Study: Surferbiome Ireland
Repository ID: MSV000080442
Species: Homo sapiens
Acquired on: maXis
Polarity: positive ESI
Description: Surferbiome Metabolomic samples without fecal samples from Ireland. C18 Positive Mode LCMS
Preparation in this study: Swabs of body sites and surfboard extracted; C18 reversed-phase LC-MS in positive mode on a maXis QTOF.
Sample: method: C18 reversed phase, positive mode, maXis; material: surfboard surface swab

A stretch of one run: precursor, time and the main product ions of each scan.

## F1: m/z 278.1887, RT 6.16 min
80.949:34 90.973:29 109.097:38 109.937:3 111.114:40 116.003:33 132.044:31 149.029:36 183.827:3 201.048:31 204.051:38 204.091:18 205.106:31 206.158:9 233.134:23 233.173:29 234.139:19 243.124:29 259.019:18 261.138:32 261.170:10 262.212:26 278.190:100

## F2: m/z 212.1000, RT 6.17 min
103.092:23 105.034:67 133.085:25 149.058:100 150.058:32 152.012:28 153.053:25 155.155:28 159.077:22 165.090:24 169.075:26 171.087:28 193.191:19 195.121:21 196.069:15 196.122:36 202.003:3

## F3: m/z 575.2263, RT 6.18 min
176.063:20 221.157:13 224.046:19 231.053:18 233.076:18 259.089:13 261.104:27 262.106:9 267.049:12 301.025:23 306.252:16 309.079:20 323.231:10 337.104:96 338.075:12 338.110:28 338.938:14 340.121:6 340.979:8 349.939:6 365.137:100 366.144:41 367.135:13 368.141:12 370.816:13 372.030:19 389.041:13 399.083:21 410.811:11 417.913:18 419.133:12 429.121:11 460.147:14 515.172:18 535.836:23 540.512:20

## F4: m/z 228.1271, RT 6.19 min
90.973:33 105.033:57 108.051:34 137.127:37 148.085:74 149.058:100 150.061:28 153.090:34 158.969:31 169.080:40 176.966:22 185.914:47 191.143:57 193.119:34 194.120:21 195.121:36 200.976:35 209.125:35 211.096:28 211.969:19 212.108:22

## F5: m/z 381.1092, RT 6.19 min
132.099:51 163.071:44 199.064:47 235.092:52 244.860:50 256.167:27 261.048:19 273.007:22 302.261:5 333.086:40 339.110:40 357.028:48 363.332:32 366.286:32 377.360:47 378.910:43 379.006:36 379.149:48 379.208:29 381.114:100

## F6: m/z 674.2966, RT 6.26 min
101.064:44 163.072:70 214.894:46 233.018:26 262.115:32 311.176:29 315.123:22 324.973:35 332.144:33 332.212:48 333.181:42 337.099:100 341.126:39 343.151:50 344.343:29 349.311:41 351.909:24 358.868:27 359.158:30 362.042:26 363.681:29 365.138:95 371.168:34 376.916:30 420.999:29 421.717:46 430.069:38 444.237:46 453.117:33 499.182:27 548.821:33 636.326:49 638.334:29 661.374:23 664.363:35 672.457:25

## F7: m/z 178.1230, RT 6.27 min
116.972:40 119.055:45 147.961:35 178.124:100

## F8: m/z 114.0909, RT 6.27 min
107.059:33 114.093:100

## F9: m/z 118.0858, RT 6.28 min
95.074:9 103.986:3 107.022:9 118.086:100

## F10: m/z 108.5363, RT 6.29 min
87.000:36 98.013:100 98.513:60

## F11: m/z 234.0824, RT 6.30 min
86.105:35 107.067:32 110.114:27 164.139:28 188.118:9 199.104:36 206.769:4 214.998:22 234.086:100

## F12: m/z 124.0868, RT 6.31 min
78.088:7 83.057:13 91.028:17 94.892:4 104.914:12 111.989:13 124.087:100

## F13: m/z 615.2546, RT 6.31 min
80.915:4 86.035:10 87.042:9 147.012:10 241.135:6 251.731:14 257.259:11 267.055:6 275.007:6 288.929:3 297.164:12 305.135:12 309.037:6 321.242:9 337.103:100 337.708:7 337.734:3 338.110:20 338.180:4 339.106:11 339.849:4 350.403:5 352.009:5 365.132:7 371.681:4 371.869:4 395.046:9 404.869:8 414.028:11 481.011:10 497.384:8 541.959:4 555.406:11 559.592:6 578.909:8 613.035:8

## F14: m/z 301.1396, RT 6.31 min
108.939:21 141.093:30 144.082:21 147.118:21 152.817:3 167.114:26 181.905:5 184.126:16 227.102:24 242.278:26 247.095:14 248.879:19 250.147:18 258.251:24 261.063:20 266.150:10 267.049:27 267.156:24 268.210:32 272.160:21 283.183:6 285.159:36 301.141:100

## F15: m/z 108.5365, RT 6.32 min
78.338:8 87.000:43 91.117:27 93.053:39 98.510:100

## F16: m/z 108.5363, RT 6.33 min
83.791:74 90.947:88 98.515:100

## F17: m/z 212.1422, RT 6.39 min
105.032:94 119.054:55 123.039:37 149.059:100 150.065:27 151.980:37 152.012:25 162.009:31 165.126:25 168.110:49 170.098:40 170.959:8 194.982:38

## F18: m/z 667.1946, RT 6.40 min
121.100:38 166.095:35 175.138:35 205.029:38 256.880:35 256.975:37 266.900:26 291.123:25 291.171:27 317.134:34 337.102:93 338.104:34 350.236:38 351.115:43 351.210:37 353.078:100 354.067:36 354.081:35 355.127:32 355.290:73 365.138:34 366.153:40 381.107:37 382.991:33 394.214:41 423.224:38 449.060:25 501.160:33 511.160:32 527.988:35 534.783:27 543.127:25 581.160:37 661.947:36 664.168:23 664.432:37

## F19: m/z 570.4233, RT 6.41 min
83.909:18 99.083:19 129.098:11 133.081:28 141.105:27 160.988:22 183.173:17 227.203:100 228.206:64 228.234:25 229.033:6 233.073:18 271.220:16 280.191:21 291.215:21 294.242:9 337.104:55 337.275:7 340.154:21 340.209:13 345.018:11 346.108:13 365.141:17 366.134:16 511.218:15 522.752:23 533.350:14 546.012:19 550.023:13 553.380:14 553.414:20 554.400:10 555.402:25 568.402:17 568.440:11 570.424:27

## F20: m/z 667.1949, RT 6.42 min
217.044:27 247.201:25 266.017:20 287.967:29 294.958:22 302.085:22 311.092:25 316.830:22 325.995:30 337.104:21 337.147:20 339.110:26 349.192:29 351.109:21 352.901:20 353.078:100 353.137:30 354.081:20 355.087:31 355.273:27 365.140:20 371.149:29 408.092:23 418.767:20 424.321:23 425.304:32 429.195:22 441.209:23 477.075:29 478.030:27 493.027:28 507.244:24 631.397:21 663.429:26 664.445:20 665.439:24

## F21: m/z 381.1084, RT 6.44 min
87.050:100 101.058:73 107.088:97 130.993:10 191.072:41 195.118:62 203.872:56 217.082:44 225.002:68 233.079:99 251.202:47 257.014:44 266.903:50 270.043:60 296.014:54 311.183:68 316.077:50 320.221:24 322.199:53 323.123:59 323.177:65 331.195:32 354.097:59 359.663:45 363.303:62 363.825:21 364.167:94 365.192:51 367.276:55 379.107:54 379.157:73 381.108:63

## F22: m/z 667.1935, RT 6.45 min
87.045:23 117.091:35 204.057:28 206.149:29 216.111:35 227.079:23 270.880:33 278.102:32 283.157:29 295.050:33 311.246:27 315.042:40 337.102:85 338.112:32 349.192:28 350.966:31 351.130:33 353.077:100 354.076:40 355.074:35 355.146:24 355.299:31 359.139:22 365.135:31 385.036:36 428.360:41 451.806:30 459.235:27 468.048:24 503.000:27 506.989:35 577.061:23 603.896:31 623.232:17 665.260:32 665.470:21

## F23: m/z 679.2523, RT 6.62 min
155.103:3 160.986:2 162.903:3 189.892:2 217.762:3 243.102:2 254.765:2 258.718:2 275.048:3 279.995:3 291.031:2 327.048:2 335.263:3 337.106:58 337.159:3 337.803:2 338.109:13 338.214:2 339.108:6 343.694:3 361.406:2 364.220:3 365.138:100 365.310:2 366.140:27 367.134:4 368.408:2 390.249:2 393.220:2 435.051:2 502.295:2 541.159:2 543.905:2 568.047:2 644.672:2 677.400:3

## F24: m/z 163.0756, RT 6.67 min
87.082:32 101.094:41 105.036:57 121.016:27 125.993:40 145.067:41 146.067:38 163.072:100

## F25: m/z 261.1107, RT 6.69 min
132.012:4 141.001:42 149.095:40 153.050:22 169.091:32 244.117:26 261.108:100

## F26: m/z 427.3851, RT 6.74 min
95.084:74 96.928:43 113.134:59 114.067:44 158.043:74 167.052:37 188.102:52 198.871:37 208.950:46 233.228:43 250.805:49 262.234:35 305.101:31 311.295:100 324.330:94 325.167:51 325.327:64 366.138:58 367.135:38 367.181:38 379.924:56 380.242:49 383.906:27 403.008:45 406.347:6 408.341:68 425.284:58

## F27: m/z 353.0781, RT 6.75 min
80.962:54 95.016:48 96.003:46 107.053:42 122.024:36 131.091:43 134.089:43 176.055:47 180.100:100 194.112:56 195.120:49 207.101:57 223.124:41 231.062:22 233.288:51 284.064:46 286.821:18 293.975:42 296.164:41 311.183:29 313.056:46 313.292:41 330.974:58 331.303:53 332.315:61 335.190:35 335.310:39 337.227:54 349.214:28 351.089:28 351.182:35 351.217:34 351.260:17 351.286:36 351.327:60 353.079:56

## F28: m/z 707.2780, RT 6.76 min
164.927:22 184.075:15 197.081:14 198.865:14 206.980:12 226.950:15 229.120:17 233.077:16 245.236:19 261.016:15 315.207:19 322.998:12 323.166:17 337.105:24 337.264:15 338.111:18 354.235:16 364.861:10 365.136:100 365.404:14 366.141:28 367.024:13 368.339:15 391.192:18 391.294:22 410.344:12 415.170:11 437.068:19 502.130:11 511.312:11 540.170:13 542.103:10 572.147:12 603.451:14 663.789:13 694.428:14

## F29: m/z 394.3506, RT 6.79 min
125.093:39 167.103:34 177.053:29 187.141:23 195.122:59 195.149:30 213.041:37 215.016:7 219.101:49 236.909:46 276.800:46 282.130:21 283.053:36 285.070:45 334.967:21 337.103:100 338.114:35 353.061:13 353.289:29 372.260:35 372.931:38 377.328:88 378.333:40

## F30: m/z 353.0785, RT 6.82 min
100.063:41 110.881:89 127.143:52 151.094:44 182.117:27 187.165:11 219.274:8 227.129:75 255.219:14 259.079:100 261.777:24 285.019:46 285.063:79 293.134:62 305.246:45 311.186:41 313.297:52 330.757:80 331.296:67 351.217:54 353.074:45

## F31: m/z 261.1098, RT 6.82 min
80.947:15 133.104:23 134.972:13 154.087:8 193.008:25 197.983:26 203.120:22 213.962:16 215.068:18 216.136:24 237.956:23 243.167:18 261.112:100

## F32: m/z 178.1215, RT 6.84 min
91.049:23 119.056:26 121.047:11 121.075:25 136.083:31 161.122:33 178.121:100

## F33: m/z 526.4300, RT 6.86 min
115.120:36 133.092:97 189.044:26 211.090:44 217.035:35 218.848:5 221.148:58 266.169:41 272.905:16 275.044:10 295.145:49 316.316:38 328.202:5 337.101:55 338.111:28 345.971:35 347.029:32 354.894:29 365.126:20 367.142:52 414.259:24 441.045:37 447.094:51 450.779:26 469.325:34 492.983:34 509.418:39 510.400:33 524.330:13 526.430:100

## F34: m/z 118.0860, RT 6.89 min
91.053:13 101.080:3 103.017:1 118.085:100

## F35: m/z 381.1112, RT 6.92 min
89.057:73 199.022:65 221.116:38 234.085:64 249.300:10 274.896:100 306.888:10 319.915:21 343.229:51 363.256:67 363.313:70 364.314:25 379.198:98 379.293:54

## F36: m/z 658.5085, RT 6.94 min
108.082:40 133.085:33 175.135:32 177.111:43 184.072:35 212.171:24 217.081:36 219.065:25 232.899:27 261.706:28 268.030:29 274.091:28 302.893:22 308.003:30 318.001:24 323.012:29 337.102:32 338.107:23 341.246:34 342.147:22 345.175:28 345.242:22 346.888:22 365.126:23 367.107:27 396.086:23 444.181:23 454.064:26 459.280:22 460.286:29 483.346:23 491.945:23 497.046:28 621.554:24 642.467:23 658.508:100

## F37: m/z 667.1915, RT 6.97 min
101.107:34 117.097:42 192.040:19 254.971:29 272.925:19 277.161:32 281.180:50 318.789:26 318.824:32 337.112:37 338.103:25 341.199:18 349.169:25 351.116:58 351.934:31 353.078:100 354.087:97 354.130:46 355.073:69 355.107:34 355.227:32 365.130:40 387.156:28 458.008:23 472.193:43 484.864:33 497.290:30 519.901:23 520.998:22 525.249:19 539.929:28 551.963:44 552.337:23 606.198:37 664.459:33 665.458:28

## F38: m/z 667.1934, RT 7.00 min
115.075:50 132.987:31 162.977:32 168.076:39 176.152:40 193.149:36 212.015:35 231.969:31 296.910:44 323.066:21 323.139:29 331.224:57 337.109:100 338.104:26 349.192:32 349.987:36 350.188:56 350.277:50 351.115:31 351.211:41 352.233:28 353.081:84 353.118:77 354.083:49 355.082:31 356.210:31 457.039:22 467.308:42 505.333:24 505.776:32 510.144:37 549.365:49 572.180:30 627.342:25 637.705:32 663.474:28

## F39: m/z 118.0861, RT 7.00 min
89.068:10 116.528:14 118.087:100

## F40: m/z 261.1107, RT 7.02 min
125.029:17 127.078:19 133.097:24 134.016:25 161.077:20 232.121:29 242.115:11 261.108:100
